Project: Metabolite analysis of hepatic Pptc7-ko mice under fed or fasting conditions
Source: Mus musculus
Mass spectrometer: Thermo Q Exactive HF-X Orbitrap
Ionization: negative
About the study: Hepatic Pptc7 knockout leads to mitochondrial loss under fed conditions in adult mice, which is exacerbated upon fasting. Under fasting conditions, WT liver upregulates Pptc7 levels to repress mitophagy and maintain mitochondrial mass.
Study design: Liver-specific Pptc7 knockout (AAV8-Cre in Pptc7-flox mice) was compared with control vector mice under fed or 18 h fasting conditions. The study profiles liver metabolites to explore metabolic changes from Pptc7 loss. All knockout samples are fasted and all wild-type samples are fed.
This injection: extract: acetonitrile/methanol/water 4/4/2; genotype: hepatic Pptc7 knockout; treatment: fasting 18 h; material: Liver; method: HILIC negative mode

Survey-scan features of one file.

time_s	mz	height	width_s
1028	235.9207	9.7e5	472
1029	448.8459	3.2e6	375
1029	120.0373	8.5e5	31
1029	451.8746	7.6e5	290
1031	233.9777	2.5e6	496
1031	629.7459	1.1e6	224
1031	154.9656	7.9e5	16
1031	492.7989	6.4e5	148
1031	172.9156	5.8e5	17
1033	88.9870	7.0e5	67
1034	449.8455	1.0e6	330
1035	196.9018	5.2e5	472
1038	173.0000	5.2e5	4
1038	227.1008	1.9e6	8
1038	213.0851	1.4e6	9
1038	241.0856	1.1e6	7
1038	319.0632	9.6e5	8
1038	227.0701	7.8e5	8
1038	305.0475	7.4e5	9
1040	140.9852	1.0e6	5
1041	293.9449	2.1e6	466
1042	91.0291	1.0e6	43
1043	173.1030	7.2e5	5
1043	115.0390	5.1e5	75
1044	154.9670	6.7e5	11
1045	155.0370	7.1e5	8
1046	174.9607	2.0e6	517
1048	136.9349	5.3e5	39
1049	469.8852	3.0e6	492
1049	237.9500	1.4e6	545
1049	688.7130	8.9e5	171
1050	140.9852	1.2e6	5
1054	155.1246	9.3e5	3
1055	140.9852	1.1e6	5
1058	154.9658	7.7e5	11
1059	136.9902	2.3e6	8
1059	140.9853	1.2e6	5
1059	124.0063	8.7e5	6
1060	175.9534	5.9e5	495
1062	154.8759	1.6e6	7
